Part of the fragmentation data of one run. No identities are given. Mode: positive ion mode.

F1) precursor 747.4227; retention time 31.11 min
peak_list = [(184.0515,100),(185.0236,9),(486.3997,4),(542.2717,4),(548.3461,6),(563.6259,30),(645.4543,4),(649.4513,4),(688.5028,10),(690.7158,8),(692.4315,9),(702.6219,9),(703.8488,5),(704.5544,5),(705.5278,5),(712.3774,7),(729.9862,15),(730.7163,22),(731.7783,5)]

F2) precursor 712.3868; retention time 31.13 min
peak_list = [(203.1826,4),(521.2715,4),(522.3528,13),(551.9688,6),(589.3617,5),(592.8538,5),(600.3875,27),(617.3448,4),(627.3198,8),(628.3831,5),(630.0804,5),(634.5253,7),(639.1062,7),(649.5776,5),(653.5707,4),(654.2582,12),(656.3174,27),(683.6215,5),(684.3831,100),(691.9349,5),(693.4335,9),(694.5571,28)]

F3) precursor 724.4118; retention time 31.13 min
peak_list = [(191.1402,4),(213.1219,30),(214.1253,16),(532.2706,27),(533.2735,70),(534.2762,25),(724.4113,100)]

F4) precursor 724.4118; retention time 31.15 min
peak_list = [(532.3156,41),(533.3145,100),(534.3187,33)]

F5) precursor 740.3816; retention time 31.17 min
peak_list = [(399.2963,5),(548.3761,37),(549.2671,100),(550.2460,45),(641.6307,5),(677.4567,5),(680.6136,6),(681.5942,21),(683.3331,7),(696.5397,12),(697.4891,9),(722.1176,8),(723.5156,18),(728.7832,4)]

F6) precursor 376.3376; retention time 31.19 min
peak_list = [(134.0934,6),(137.1348,8),(151.1246,18),(181.1453,10),(208.0827,10),(209.0237,10),(231.1776,9),(244.0609,10),(256.9763,9),(287.9603,30),(298.0592,6),(313.2024,8),(315.0673,8),(316.2203,27),(320.1196,10),(326.3513,13),(331.2599,11),(334.1453,17),(341.2747,7),(358.3926,43),(359.3193,100),(359.9782,12)]

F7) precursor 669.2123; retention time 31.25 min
peak_list = [(311.2341,11),(423.2950,4),(445.8503,6),(467.4416,8),(529.1447,5),(546.7803,5),(549.4598,4),(569.3555,5),(571.4601,9),(609.1816,10),(613.2983,100),(625.2881,8),(650.4720,29)]

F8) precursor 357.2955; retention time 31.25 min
peak_list = [(115.0374,55),(133.0479,4),(267.9636,40),(285.0056,6),(287.0024,21),(298.8418,5),(316.8538,100),(326.8484,20)]

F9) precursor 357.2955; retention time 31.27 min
peak_list = [(97.1031,6),(115.0146,20),(133.0623,20),(171.1046,5),(215.0621,6),(227.1243,31),(245.1799,100),(262.9572,7),(268.9190,14),(271.9935,6),(273.1060,6),(283.3528,6),(295.0757,7),(296.2026,6),(297.0614,25),(298.2364,6),(299.2777,6),(311.1380,11),(313.0338,8),(321.1221,15),(339.2284,69),(340.1635,9)]

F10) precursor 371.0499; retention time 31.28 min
peak_list = [(116.9665,14),(195.0332,100),(268.9460,8),(310.9922,9),(329.0026,10),(353.0392,5),(371.0491,6)]

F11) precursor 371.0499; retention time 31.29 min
peak_list = [(128.9814,18),(147.0153,21),(194.9415,20),(241.0937,27),(259.1206,94),(294.9201,14),(311.1069,11),(313.0142,6),(328.9382,90),(353.1729,45),(354.3809,9),(355.0462,100)]

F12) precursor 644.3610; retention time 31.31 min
peak_list = [(191.1013,15),(257.1592,12),(285.8733,13),(330.1514,17),(392.4059,40),(459.2914,100),(556.4518,18),(557.5930,15),(560.2465,25),(583.5431,30),(584.7686,31),(585.4523,36),(586.5639,13),(588.3773,18),(589.0442,15),(599.4612,13),(600.3885,14),(613.4612,16),(625.2567,15),(626.2624,99),(627.5493,70),(635.9036,53)]

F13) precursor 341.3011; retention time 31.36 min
peak_list = [(81.0709,11),(95.0617,17),(109.0694,15),(111.1021,12),(123.1119,16),(137.0764,10),(151.1829,5),(267.2538,46),(285.2813,100)]

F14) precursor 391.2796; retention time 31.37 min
peak_list = [(71.0665,7),(113.0500,30),(148.9014,69),(167.0093,17),(260.9781,42),(279.1067,100),(373.2912,5)]

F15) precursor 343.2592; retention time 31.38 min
peak_list = [(161.1512,5),(163.1215,5),(175.2067,7),(187.1031,5),(201.1509,7),(213.1483,4),(215.2169,8),(221.1275,5),(227.1625,6),(229.2222,4),(261.2249,5),(269.2110,15),(273.1720,4),(283.2004,19),(286.3376,6),(287.2349,4),(293.2245,36),(301.2518,4),(311.2310,100),(325.2851,4)]

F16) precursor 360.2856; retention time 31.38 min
peak_list = [(91.0531,48),(93.0687,32),(95.0843,31),(96.0872,13),(103.0295,11),(105.0684,19),(107.0839,22),(109.0996,18),(117.0697,11),(119.0840,71),(121.0995,16),(131.0842,18),(133.0991,22),(145.0996,22),(148.1178,20),(162.0666,11),(174.1335,15),(186.1317,11),(268.2953,42),(269.9636,23),(320.8496,100),(330.8466,16)]

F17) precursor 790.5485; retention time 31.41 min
peak_list = [(184.0846,7),(550.4146,4),(604.5038,5),(605.6440,100),(690.6669,6),(724.4142,6),(731.4338,8),(772.7268,24),(773.6221,9),(790.5396,32)]

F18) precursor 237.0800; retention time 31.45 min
peak_list = [(116.9665,81),(134.9767,11),(195.0332,100),(237.0802,7)]

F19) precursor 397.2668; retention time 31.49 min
peak_list = [(95.0843,43),(97.1012,35),(109.0994,39),(126.1119,32),(137.1052,48),(161.1318,28),(166.0532,25),(171.0988,60),(255.0946,30),(311.0804,37),(323.2206,100),(334.9946,28),(337.0304,31),(338.1979,44),(341.2326,49),(354.3292,26),(379.2974,40),(382.7630,30)]

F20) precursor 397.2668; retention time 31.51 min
peak_list = [(137.0701,6),(170.0865,7),(211.2066,7),(265.2139,9),(271.2690,21),(291.1486,9),(309.1116,8),(312.0085,6),(320.8827,9),(323.2560,19),(327.2628,6),(329.3147,12),(337.1887,30),(338.3093,17),(339.2009,20),(341.2744,13),(351.2692,12),(352.8456,6),(355.3641,7),(370.1938,8),(379.2669,100),(380.1911,27)]

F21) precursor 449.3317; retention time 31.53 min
peak_list = [(181.0869,4),(243.0095,7),(281.1833,4),(295.6844,5),(309.2799,8),(328.1743,4),(335.0703,5),(350.2708,10),(364.2683,6),(375.1430,9),(377.3994,4),(389.3105,26),(391.4529,7),(393.1353,37),(403.2307,5),(404.4781,8),(406.4806,11),(408.3135,11),(413.4758,17),(431.4945,100),(433.1741,8)]

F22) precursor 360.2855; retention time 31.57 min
peak_list = [(135.0271,17),(147.0577,19),(149.0675,18),(161.0680,21),(163.0876,18),(173.0729,18),(175.0925,20),(187.0860,22),(189.1031,15),(201.1133,23),(213.1201,15),(215.1222,36),(223.0977,15),(227.1322,21),(229.0866,16),(269.1989,31),(273.1452,14),(283.1749,21),(293.2099,49),(311.2199,66),(342.2786,28),(343.2777,100)]

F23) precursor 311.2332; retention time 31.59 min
peak_list = [(197.1487,5),(199.1173,6),(209.0452,5),(211.1385,5),(213.2195,5),(223.1595,5),(227.1769,5),(241.2409,7),(251.2022,5),(255.2789,5),(267.3036,9),(275.3363,8),(283.2694,5),(293.2195,100),(294.2636,8)]

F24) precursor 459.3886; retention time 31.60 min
peak_list = [(116.9734,5),(134.0000,15),(157.9997,10),(175.0261,100),(192.9389,5),(193.0367,5),(316.8980,11),(339.2856,4),(347.1365,6),(400.9909,12),(401.2410,5),(403.1968,21)]

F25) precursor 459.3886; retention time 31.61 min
peak_list = [(157.9559,6),(172.9157,7),(174.9567,38),(177.1759,8),(249.1773,9),(279.0792,6),(289.2038,9),(329.3133,9),(339.2009,7),(341.3489,13),(366.1320,7),(371.2113,7),(398.3767,7),(399.3200,41),(400.4524,20),(401.1709,100),(403.1554,69),(417.4285,10),(427.1644,8),(431.1519,6),(441.2440,70),(442.1576,30)]

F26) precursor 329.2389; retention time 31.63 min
peak_list = [(175.0365,8),(187.1580,6),(203.0885,6),(209.0875,21),(227.2103,7),(245.1169,5),(250.9339,43),(252.9274,100),(268.2402,8),(269.0607,16),(270.9783,9),(273.1354,5),(287.1786,4),(311.0552,33),(312.1867,9)]

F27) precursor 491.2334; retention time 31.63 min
peak_list = [(208.9809,5),(223.9751,14),(224.9758,100),(487.2020,12),(489.2177,40),(491.2328,63)]

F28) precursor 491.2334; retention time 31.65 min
peak_list = [(402.9945,3),(431.2286,4),(473.2245,15),(474.2464,4),(486.2662,3),(487.2627,7),(488.1906,10),(489.1809,80),(491.2271,100)]

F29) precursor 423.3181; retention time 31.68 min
peak_list = [(311.1372,5),(367.2342,32),(382.1696,100),(405.3684,18),(406.3289,7),(414.7752,5)]

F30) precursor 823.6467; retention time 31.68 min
peak_list = [(106.8884,5),(184.0706,100),(185.0749,10),(423.3192,7),(640.4918,13),(699.5070,10)]

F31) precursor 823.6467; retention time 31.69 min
peak_list = [(184.0365,6),(423.3391,100),(511.1953,7),(699.7234,4),(764.6003,18),(791.5151,6),(805.5360,22)]

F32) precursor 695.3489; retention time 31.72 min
peak_list = [(184.0057,47),(283.2044,23),(294.9995,33),(329.2088,55),(397.2778,18),(410.9269,32),(438.2752,34),(465.4764,23),(498.8260,22),(507.0702,26),(571.3101,20),(597.5815,34),(599.1414,20),(607.0992,21),(612.5192,18),(619.4940,18),(635.5816,100),(636.6414,46),(653.2422,31),(676.7230,58),(677.5213,75),(678.2633,18)]

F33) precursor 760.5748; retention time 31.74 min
peak_list = [(183.9974,100),(575.6419,7),(742.6129,15),(743.5623,11)]

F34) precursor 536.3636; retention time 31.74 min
peak_list = [(95.0841,4),(104.1056,13),(109.0997,5),(149.0426,31),(155.0085,5),(167.0531,6),(184.0708,8),(221.0806,6),(281.0471,34),(299.0573,46),(344.9713,15),(359.0234,8),(364.3527,12),(395.3462,100),(415.0305,9)]

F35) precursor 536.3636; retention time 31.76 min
peak_list = [(395.3455,25),(503.0909,6),(518.3644,100),(519.1703,17)]

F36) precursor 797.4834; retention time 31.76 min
peak_list = [(146.9791,5),(184.0705,100),(185.0740,12),(592.5661,5),(738.5397,7),(797.4897,20)]

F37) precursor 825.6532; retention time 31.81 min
peak_list = [(423.2826,52),(424.2958,100),(425.2848,52),(765.4681,4),(766.5631,19),(807.5449,12)]

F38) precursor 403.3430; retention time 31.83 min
peak_list = [(175.1542,5),(272.2014,5),(276.2498,5),(357.3922,5),(365.4029,6),(366.4099,25),(367.3068,68),(367.9630,5),(383.3856,5),(384.4417,54),(385.3284,100)]

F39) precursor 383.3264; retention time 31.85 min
peak_list = [(111.1393,8),(146.9672,6),(155.1202,7),(165.0617,5),(179.1731,4),(182.1278,6),(199.1204,5),(201.1260,4),(236.1867,4),(239.2567,6),(257.2428,9),(266.8280,22),(271.2209,8),(281.2750,7),(302.2704,6),(323.1843,66),(324.2215,14),(325.2398,6),(342.2150,16),(355.4413,5),(365.3434,100)]

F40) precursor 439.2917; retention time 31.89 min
peak_list = [(233.1286,10),(253.0492,7),(267.2475,7),(285.2716,5),(290.9681,6),(309.2408,5),(325.2045,7),(327.0690,10),(365.2263,11),(368.1259,6),(369.4060,5),(378.2715,4),(379.2657,29),(381.2695,16),(382.1223,6),(383.3216,18),(386.9850,6),(395.3136,9),(397.2377,4),(407.2491,5),(421.2760,100),(430.2050,10)]

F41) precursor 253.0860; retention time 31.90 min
peak_list = [(95.0842,16),(97.1000,7),(108.9251,67),(109.0999,13),(116.9666,47),(126.9352,12),(132.9610,22),(133.0630,5),(137.0941,5),(150.9539,18),(168.9817,100),(171.1136,6),(192.9998,12),(195.0331,54),(197.1291,9),(211.0280,8),(211.1451,8),(229.9204,39),(235.1232,7),(235.1422,6),(235.2014,9),(239.9154,12)]

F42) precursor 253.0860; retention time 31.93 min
peak_list = [(169.0151,5),(174.9453,7),(177.0562,8),(193.0615,30),(194.9933,100),(207.2227,6),(210.9932,58),(217.1824,16),(225.2481,5),(235.1975,81)]

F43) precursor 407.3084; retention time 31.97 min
peak_list = [(182.9832,5),(276.9664,5),(295.0475,35),(347.2946,8),(348.2112,2),(349.3195,3),(371.1400,2),(389.2281,14),(407.3125,100)]

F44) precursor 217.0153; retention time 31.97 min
peak_list = [(111.0425,2),(114.0898,2),(115.0486,1),(138.9910,1),(155.0680,6),(157.0949,2),(158.0104,1),(173.0784,4),(174.9682,1),(175.9822,1),(177.0057,3),(187.0010,1),(199.0947,1),(217.0149,100)]

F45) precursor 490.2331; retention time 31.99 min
peak_list = [(95.0843,7),(97.0999,4),(109.0997,5),(207.9825,4),(222.9733,83),(223.9748,100),(224.9755,45),(486.2003,4),(487.2055,10),(488.2158,11),(490.2299,12)]

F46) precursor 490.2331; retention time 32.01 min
peak_list = [(401.6845,7),(429.6765,9),(430.8070,5),(432.3425,9),(471.4082,16),(472.2444,14),(473.3518,15),(481.3682,11),(486.2829,4),(487.2112,74),(488.2723,100)]

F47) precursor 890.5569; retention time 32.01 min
peak_list = [(184.0713,5),(224.9755,7),(489.2184,20),(490.2318,14),(491.2329,100),(804.5453,6)]

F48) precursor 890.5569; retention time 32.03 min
peak_list = [(489.2649,4),(490.3740,23),(491.2467,100),(607.3473,15),(804.6228,15),(832.6379,6),(873.7068,6)]

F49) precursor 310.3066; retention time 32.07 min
peak_list = [(226.2756,6),(275.3270,43),(292.2548,12),(293.2915,100)]

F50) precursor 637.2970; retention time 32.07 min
peak_list = [(329.2380,11),(330.2414,13),(337.0186,8),(393.0808,16),(469.1118,5),(525.1720,40),(581.2343,100),(637.2966,16)]

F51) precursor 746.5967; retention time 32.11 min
peak_list = [(183.9917,100),(605.6458,12),(687.5922,6),(728.4978,20),(729.4760,7),(746.6078,13)]

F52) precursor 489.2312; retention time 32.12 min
peak_list = [(95.0844,6),(97.1000,8),(109.0999,5),(123.1154,3),(206.9794,4),(222.9736,85),(223.9750,11),(224.9759,8),(263.2331,5),(279.2284,4),(485.1998,12),(486.2013,22),(487.2139,53),(489.2291,100)]

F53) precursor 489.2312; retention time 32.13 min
peak_list = [(263.2747,5),(369.2471,6),(377.1693,5),(401.1389,7),(426.3966,4),(429.2592,7),(431.2706,8),(433.2858,10),(445.3041,10),(446.6975,5),(447.3778,9),(471.3625,21),(472.3847,9),(480.8689,9),(485.2856,9),(486.5058,11),(487.2386,100)]

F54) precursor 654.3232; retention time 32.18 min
peak_list = [(312.9055,9),(367.2929,11),(369.1642,22),(370.2220,35),(371.2756,36),(398.3239,11),(463.5448,10),(482.3394,9),(510.4793,14),(595.0577,47),(596.3612,29),(598.2698,45),(599.6771,22),(610.4264,43),(613.7632,13),(618.3375,14),(622.4554,11),(635.7937,13),(636.4637,100),(637.4008,55),(638.1138,14),(642.4596,11)]

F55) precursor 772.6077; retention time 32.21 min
peak_list = [(184.0261,31),(503.3415,4),(713.4500,18),(754.6843,17),(755.6115,100)]

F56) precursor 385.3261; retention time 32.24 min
peak_list = [(95.0843,22),(97.0634,8),(97.0999,15),(107.0843,9),(109.0998,20),(111.1153,11),(121.0994,35),(123.1151,13),(135.1149,28),(137.1302,7),(149.1303,21),(159.1146,13),(161.1302,8),(163.1458,9),(173.1300,7),(213.1605,7),(255.2070,9),(275.2693,39),(293.2797,40),(294.9474,12),(324.3216,100),(367.3341,65)]

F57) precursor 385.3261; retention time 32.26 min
peak_list = [(273.1783,4),(293.2547,46),(311.2813,25),(324.3068,16),(367.3164,100)]

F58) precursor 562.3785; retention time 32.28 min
peak_list = [(95.0844,15),(97.1001,6),(98.9830,6),(104.1057,6),(107.0843,5),(109.0998,13),(121.0995,10),(123.1150,5),(135.1148,7),(155.0080,9),(274.2124,5),(361.2801,74),(362.2829,30),(379.2885,4),(390.3680,21),(421.3617,100)]

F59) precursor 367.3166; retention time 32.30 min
peak_list = [(95.0843,83),(97.0999,65),(107.0841,29),(109.0997,74),(111.1152,38),(121.0994,41),(123.1150,50),(133.0991,18),(135.1149,58),(137.1304,21),(145.0989,38),(147.1146,33),(149.1303,42),(159.1143,51),(161.1300,19),(275.2695,49),(293.2794,100),(307.2438,35),(309.0047,24),(325.2545,58),(343.2645,67),(361.2753,28)]

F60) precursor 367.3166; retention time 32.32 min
peak_list = [(175.1854,5),(241.2078,6),(293.2593,67),(307.2520,24),(308.9523,100),(311.2841,14),(331.2531,7),(340.0469,42),(349.2138,43),(350.2237,5)]

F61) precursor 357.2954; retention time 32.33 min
peak_list = [(115.0374,13),(227.9221,13),(267.9639,33),(316.8536,100),(317.8570,5),(326.8489,22)]

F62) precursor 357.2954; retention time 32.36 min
peak_list = [(113.1401,8),(114.9985,38),(133.0695,16),(227.1192,13),(245.1053,100),(299.1599,4),(313.3001,7),(315.1520,5),(321.1848,4),(339.1877,48),(340.1815,9),(348.9610,7)]

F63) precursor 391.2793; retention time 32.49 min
peak_list = [(71.1029,9),(113.0763,45),(148.9518,62),(167.0239,10),(233.0116,5),(261.0510,100),(279.0948,73)]

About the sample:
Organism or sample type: Homo sapiens
Mass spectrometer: LTQ Orbitrap Velos
Sample: time: 7 h; strain: Calu-3; extract: MPLEx chloroform/methanol, organic phase (lipids); treatment: pandemic H1N1 influenza virus (Cal04); material: cultured lung cells, lipid extract; method: lipidomics LC-MS/MS, positive mode, C18 column, LTQ Orbitrap Velos
Project: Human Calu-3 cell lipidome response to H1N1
